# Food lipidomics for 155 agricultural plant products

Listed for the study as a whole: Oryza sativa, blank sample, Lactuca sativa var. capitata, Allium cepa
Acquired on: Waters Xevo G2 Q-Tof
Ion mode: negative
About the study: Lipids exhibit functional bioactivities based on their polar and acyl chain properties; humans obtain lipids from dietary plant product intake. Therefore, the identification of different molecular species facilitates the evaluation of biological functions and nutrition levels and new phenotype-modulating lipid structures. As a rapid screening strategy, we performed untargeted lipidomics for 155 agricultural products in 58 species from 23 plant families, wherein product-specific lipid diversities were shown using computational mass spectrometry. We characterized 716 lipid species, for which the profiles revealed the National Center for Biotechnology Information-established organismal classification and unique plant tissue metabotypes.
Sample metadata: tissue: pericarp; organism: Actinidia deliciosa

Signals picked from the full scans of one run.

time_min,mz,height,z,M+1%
6.44,758.640,5.2e2,-,-
6.44,756.653,2.1e2,-,-
6.44,1106.683,1.8e2,-,-
6.45,197.808,4.2e2,-,-
6.45,106.043,2.6e2,-,-
6.46,693.449,3.8e2,-,-
6.46,146.964,1.6e2,-,-
6.46,694.453,3.2e2,-,-
6.46,134.037,2.5e2,-,-
6.47,672.470,3.5e2,-,-
6.47,142.879,3.3e2,-,-
6.47,697.485,3.1e2,-,-
6.47,691.436,2.6e2,-,-
6.47,160.053,1.0e2,-,-
6.48,322.718,4.7e2,-,-
6.48,299.198,3.2e2,-,-
6.48,144.879,1.4e2,-,-
6.49,191.020,5.3e2,-,-
6.49,1443.928,4.5e2,1,116
6.49,197.806,3.0e2,-,-
6.49,195.808,2.6e2,-,-
6.49,134.031,5.0e2,-,-
6.49,219.846,4.5e2,-,-
6.49,199.804,1.3e2,-,-
6.49,1033.753,3.4e2,-,-
6.49,115.003,2.5e2,-,-
6.49,134.039,1.8e2,-,-
6.49,107.023,1.5e2,-,-
6.50,875.652,3.1e2,-,-
6.50,119.026,1.4e2,-,-
6.50,928.714,1.3e2,-,-
6.50,669.439,5.6e2,-,-
6.50,133.011,3.6e2,-,-
6.50,221.840,1.7e2,-,-
6.50,1446.928,1.2e2,-,-
6.51,669.450,5.2e2,-,-
6.51,517.452,1.6e2,-,-
6.51,144.882,5.1e2,-,-
6.51,876.670,2.2e2,-,-
6.51,111.012,3.2e2,-,-
6.52,106.040,2.1e2,-,-
6.52,195.811,3.9e2,-,-
6.53,123.053,3.8e2,-,-
6.53,324.711,2.2e2,-,-
6.53,133.013,3.4e2,-,-
6.54,876.656,2.1e2,-,-
6.54,199.811,1.6e2,-,-
6.54,1227.861,4.2e2,-,-
6.54,697.470,4.0e2,-,-
6.54,111.008,3.2e2,-,-
6.55,115.007,1.1e2,-,-
6.55,1446.901,3.1e2,-,-
6.55,854.671,2.6e2,-,-
6.55,138.019,1.6e2,-,-
6.55,700.489,1.6e2,-,-
6.56,699.506,2.2e2,-,-
6.56,827.594,1.5e2,-,-
6.57,670.442,1.8e2,-,-
6.58,705.475,4.0e2,-,-
6.58,694.452,1.4e2,-,-
6.59,826.595,2.9e2,-,-
6.59,150.068,2.1e2,-,-
6.59,136.052,1.5e2,-,-
6.59,101.931,1.5e2,-,-
6.59,139.046,1.4e2,-,-
6.59,672.475,2.7e2,1,59
6.60,1058.806,3.0e2,-,-
6.61,669.450,4.4e2,-,-
6.61,324.722,1.9e2,-,-
6.62,693.446,2.5e2,-,-
6.62,608.482,4.4e2,-,-
6.62,697.474,4.1e2,-,-
6.62,1057.790,3.2e2,1,60
6.62,146.967,2.5e2,-,-
6.62,878.677,4.3e2,-,-
6.62,195.808,3.5e2,-,-
6.62,320.714,3.0e2,-,-
6.63,221.844,3.7e2,-,-
6.63,670.454,1.4e2,-,-
6.63,879.663,4.3e2,1,48
6.63,756.462,1.1e2,-,-
6.64,1057.772,4.3e2,1,45
6.64,904.693,3.0e2,-,-
6.64,320.718,3.9e2,-,-
6.64,142.883,3.6e2,-,-
6.64,182.839,2.4e2,-,-
6.64,219.847,2.9e2,-,-
6.64,691.438,2.3e2,-,-
6.65,799.676,5.4e2,-,-
6.66,133.017,3.3e2,-,-
6.66,134.892,2.2e2,-,-
6.66,783.692,2.0e2,-,-
6.66,1008.767,2.9e2,-,-
6.66,106.042,1.4e2,-,-
6.67,672.467,2.4e2,-,-
6.67,101.937,1.6e2,-,-
6.67,752.675,1.2e2,-,-
6.67,896.668,2.4e2,1,58
6.67,136.048,2.3e2,-,-
6.67,299.200,3.8e2,-,-
6.68,195.812,3.3e2,-,-
6.68,1057.790,2.0e2,-,-
6.68,111.012,1.6e2,-,-
6.68,191.022,4.9e2,-,-
6.68,913.714,4.8e2,-,-
6.68,545.500,4.6e2,-,-
6.69,133.010,2.4e2,-,-
6.69,136.054,1.2e2,-,-
6.69,1007.777,5.6e2,-,-
6.70,905.685,2.7e2,-,-
6.70,322.709,3.7e2,-,-
6.70,101.931,1.7e2,-,-
6.70,187.941,1.4e2,-,-
6.70,1070.770,1.2e2,-,-
6.70,142.885,3.6e2,-,-
6.70,199.806,3.1e2,-,-
6.70,694.459,2.6e2,-,-
6.71,109.038,5.1e2,-,-
6.71,673.459,3.6e2,-,-
6.71,159.976,2.6e2,-,-
6.71,261.893,1.7e2,-,-
6.71,127.049,1.7e2,-,-
6.72,111.010,2.5e2,-,-
6.72,1419.910,1.4e2,-,-
6.72,1035.795,1.2e2,-,-
6.72,698.472,3.1e2,-,-
6.72,1008.775,2.9e2,-,-
6.72,288.754,2.2e2,-,-
6.72,134.899,2.9e2,-,-
6.73,669.450,4.1e2,-,-
6.73,320.720,2.4e2,-,-
6.73,903.667,1.9e2,-,-
6.73,673.486,1.8e2,-,-
6.73,518.465,1.1e2,-,-
6.73,136.894,1.4e2,-,-
6.73,123.058,1.4e2,-,-
6.74,697.474,4.7e2,-,-
6.74,125.039,2.8e2,-,-
6.74,756.430,1.3e2,-,-
6.74,1420.929,2.0e2,-,-
6.75,693.431,2.6e2,-,-
6.75,670.444,3.8e2,-,-
6.75,136.056,2.8e2,-,-
6.76,694.460,2.7e2,-,-
6.76,101.936,2.6e2,-,-
6.76,696.472,3.1e2,-,-
6.76,116.926,1.4e2,-,-
6.77,1445.935,5.3e2,-,-
6.77,324.710,1.7e2,-,-
6.77,191.020,4.4e2,-,-
6.77,697.465,2.8e2,-,-
6.77,699.500,1.9e2,-,-
6.77,467.417,1.8e2,-,-
6.78,134.896,1.9e2,-,-
6.78,200.860,1.2e2,-,-
6.78,1445.956,4.2e2,-,-
6.79,219.851,2.1e2,-,-
6.79,115.005,1.8e2,-,-
6.79,696.459,1.7e2,-,-
6.79,134.036,1.1e2,-,-
6.79,691.423,2.1e2,-,-
6.79,286.757,2.1e2,-,-
6.80,144.883,4.4e2,-,-
6.80,697.483,3.4e2,-,-
6.80,1447.956,1.4e2,-,-
6.80,956.745,2.4e2,-,-
6.81,107.028,2.7e2,-,-
6.81,123.059,2.2e2,-,-
6.81,138.020,1.7e2,-,-
6.81,324.963,1.5e2,-,-
6.81,112.997,1.1e2,-,-
6.82,197.808,4.0e2,-,-
6.82,119.025,2.1e2,-,-
6.82,133.011,2.3e2,-,-
6.82,1059.808,1.4e2,-,-
6.82,318.721,1.3e2,-,-
6.82,1034.792,5.3e2,-,-
6.82,191.017,4.9e2,-,-
6.82,672.464,2.3e2,-,-
6.82,134.894,1.2e2,-,-
6.83,299.197,2.3e2,-,-
6.83,694.452,1.1e2,-,-
6.84,159.979,2.8e2,-,-
6.84,1060.801,1.6e2,-,-
6.84,299.202,2.8e2,-,-
6.84,901.712,2.6e2,-,-
6.84,691.440,2.4e2,-,-
6.84,123.053,1.7e2,-,-
6.84,696.464,1.3e2,-,-
6.85,671.465,5.0e2,-,-
6.85,255.827,1.2e2,-,-
6.85,106.040,1.7e2,-,-
6.86,101.933,2.7e2,-,-
6.86,139.006,1.6e2,-,-
6.87,124.052,1.5e2,-,-
6.88,669.448,5.5e2,-,-
6.88,146.966,2.1e2,-,-
6.88,697.475,3.8e2,1,68
6.88,162.841,1.6e2,-,-
6.88,116.929,1.2e2,-,-
6.89,200.860,1.8e2,-,-
6.89,148.050,3.7e2,-,-
6.90,195.811,3.8e2,-,-
6.90,197.813,3.8e2,-,-
6.90,903.722,2.3e2,-,-
6.90,1445.961,1.1e2,-,-
6.92,106.042,4.0e2,-,-
6.92,480.492,2.1e2,-,-
6.92,138.019,1.5e2,-,-
6.92,101.932,2.0e2,-,-
6.92,144.885,2.8e2,-,-
6.92,130.044,2.5e2,-,-
6.92,102.930,1.7e2,-,-
6.93,197.807,5.7e2,-,-
6.93,669.456,4.9e2,-,-
6.93,691.423,2.0e2,-,-
6.93,696.463,1.8e2,-,-
6.94,133.014,4.2e2,-,-
6.94,1059.801,2.6e2,-,-
6.94,221.838,1.7e2,-,-
6.95,1443.947,2.1e2,-,-
6.95,494.104,2.0e2,-,-
6.95,115.003,1.7e2,-,-
6.95,1448.973,1.7e2,-,-
6.95,322.717,2.5e2,-,-
6.96,671.465,3.7e2,-,-
6.97,191.018,4.5e2,-,-
6.97,1447.954,2.3e2,-,-
6.97,109.040,5.5e2,-,-
6.97,200.857,1.9e2,-,-
6.97,699.489,1.8e2,-,-
6.97,160.888,1.2e2,-,-
6.97,221.844,2.4e2,-,-
6.97,146.961,1.2e2,-,-
6.98,693.440,4.1e2,-,-
6.98,111.010,2.0e2,-,-
6.98,1059.828,1.4e2,-,-
6.98,279.905,1.6e2,-,-
6.99,672.467,2.5e2,-,-
6.99,116.925,1.6e2,-,-
6.99,195.812,5.4e2,-,-
6.99,670.449,3.2e2,-,-
6.99,1448.949,2.4e2,-,-
7.00,219.849,4.0e2,-,-
7.00,669.448,3.7e2,-,-
7.01,195.808,4.7e2,-,-
7.01,109.039,4.1e2,-,-
7.01,261.891,1.2e2,-,-
7.01,191.022,4.8e2,-,-
7.01,1447.932,1.5e2,-,-
7.02,299.200,4.2e2,-,-
7.02,699.510,1.3e2,-,-
7.02,144.883,5.1e2,-,-
7.02,489.428,1.8e2,-,-
7.02,101.930,1.6e2,-,-
7.03,142.884,2.9e2,-,-
7.04,146.966,2.1e2,-,-
7.04,322.715,3.4e2,-,-
7.04,159.980,2.2e2,-,-
7.04,116.928,1.9e2,-,-
7.04,673.482,1.6e2,-,-
7.04,756.447,1.6e2,-,-
7.05,133.011,3.0e2,-,-
7.05,102.932,1.5e2,-,-
7.05,697.478,4.1e2,-,-
7.05,221.840,2.4e2,-,-
7.06,817.678,2.8e2,-,-
7.06,199.807,2.4e2,-,-
7.06,262.000,2.4e2,-,-
7.07,134.036,2.0e2,-,-
7.07,121.036,1.2e2,-,-
7.07,197.809,3.1e2,-,-
7.07,320.713,3.0e2,-,-
7.07,574.531,2.3e2,-,-
7.07,1448.957,1.7e2,-,-
7.07,257.821,1.5e2,-,-
7.08,915.735,3.6e2,-,-
7.08,111.007,4.0e2,-,-
7.08,133.043,1.4e2,-,-
7.09,691.427,3.3e2,-,-
7.10,109.037,4.6e2,-,-
7.10,672.473,3.1e2,-,-
7.10,322.714,2.6e2,-,-
7.10,159.979,2.2e2,-,-
7.10,142.881,1.8e2,-,-
7.10,785.701,1.6e2,-,-
7.10,906.708,1.3e2,-,-
7.10,219.844,4.6e2,-,-
7.11,671.461,5.2e2,-,-
7.11,693.455,4.7e2,-,-
7.11,197.805,3.3e2,-,-
7.11,133.015,2.8e2,-,-
7.11,917.746,1.4e2,-,-
7.12,101.937,3.5e2,-,-
7.12,794.622,3.1e2,-,-
7.12,115.922,1.5e2,-,-
7.12,699.497,2.1e2,-,-
7.13,916.727,2.1e2,-,-
7.14,191.018,4.9e2,-,-
7.14,300.202,1.4e2,-,-
7.15,219.849,3.3e2,-,-
7.15,320.716,3.0e2,-,-
7.15,221.844,1.7e2,-,-
7.15,116.928,1.5e2,-,-
7.15,197.810,3.9e2,-,-
7.15,148.054,2.2e2,-,-
7.15,120.057,1.3e2,-,-
7.15,144.887,1.7e2,-,-
7.16,159.976,2.6e2,-,-
7.16,146.969,1.2e2,-,-
7.17,799.659,4.4e2,-,-
7.17,146.965,2.4e2,-,-
7.18,670.470,2.5e2,-,-
7.18,106.041,2.3e2,-,-
7.18,672.472,1.5e2,-,-
7.19,691.438,2.8e2,-,-
7.19,195.814,2.7e2,-,-
7.19,130.038,1.1e2,-,-
7.20,144.884,4.7e2,-,-
7.20,671.472,4.4e2,-,-
7.20,489.431,1.5e2,-,-
7.20,698.484,1.4e2,-,-
7.20,669.454,4.2e2,-,-
7.20,139.053,1.2e2,-,-
7.21,293.176,1.0e2,-,-
7.21,136.050,1.9e2,-,-
7.21,320.716,1.7e2,-,-
7.21,101.933,1.6e2,-,-
7.21,670.436,1.3e2,-,-
7.22,219.846,2.8e2,-,-
7.22,673.491,1.3e2,-,-
7.22,324.722,1.1e2,-,-
7.22,782.460,1.4e2,-,-
7.23,671.464,3.5e2,-,-
7.23,111.005,2.7e2,-,-
7.23,115.005,2.5e2,-,-
7.23,318.714,1.1e2,-,-
7.23,739.699,1.7e2,-,-
7.24,139.008,1.2e2,-,-
7.24,133.014,2.6e2,-,-
7.25,696.487,2.4e2,-,-
7.26,797.636,5.2e2,1,36
7.26,101.932,1.7e2,-,-
7.26,187.949,1.1e2,-,-
7.26,124.049,2.1e2,-,-
7.26,115.920,2.0e2,-,-
7.26,123.058,1.1e2,-,-
7.26,669.443,4.0e2,-,-
7.27,195.810,2.7e2,-,-
7.27,832.677,3.0e2,-,-
7.27,162.892,2.3e2,-,-
7.27,150.065,2.0e2,-,-
7.27,257.822,1.5e2,-,-
7.29,320.721,2.4e2,-,-
7.29,107.026,2.4e2,-,-
7.29,831.666,4.7e2,-,-
7.30,693.455,1.9e2,-,-
7.30,197.810,4.2e2,-,-
7.30,146.878,2.2e2,-,-
7.30,694.448,1.7e2,-,-
7.31,255.822,1.5e2,-,-
7.31,322.718,2.8e2,-,-
7.32,929.740,2.6e2,1,63
7.32,111.008,1.9e2,-,-
7.32,159.981,2.6e2,-,-
7.32,200.858,1.4e2,-,-
7.33,699.494,5.6e2,-,-
7.33,191.022,4.0e2,-,-
7.33,142.882,3.9e2,-,-
7.33,820.688,2.7e2,-,-
7.33,834.707,2.4e2,-,-
7.34,695.473,4.7e2,-,-
7.34,697.474,4.4e2,-,-
7.34,144.922,1.2e2,-,-
7.34,146.967,3.1e2,-,-
7.34,137.035,1.5e2,-,-
7.34,819.682,2.4e2,-,-
7.34,144.926,1.4e2,-,-
7.35,221.840,4.4e2,-,-
7.35,101.937,1.2e2,-,-
7.35,359.879,1.1e2,-,-
7.35,115.922,1.8e2,-,-
7.36,221.844,3.5e2,-,-
7.36,257.817,2.3e2,-,-
7.36,146.971,1.3e2,-,-
7.36,123.054,1.1e2,-,-
7.36,145.930,1.0e2,-,-
7.36,322.713,4.6e2,-,-
7.36,101.932,1.7e2,-,-
7.36,102.934,1.1e2,-,-
7.37,257.823,3.2e2,-,-
7.37,133.012,2.5e2,-,-
7.37,672.471,2.1e2,-,-
7.37,134.035,2.0e2,-,-
7.37,507.519,5.0e2,1,25
7.37,146.880,3.4e2,-,-
7.37,919.774,1.8e2,1,43
7.37,693.445,4.2e2,-,-
7.37,159.978,1.7e2,-,-
7.37,107.025,1.5e2,-,-
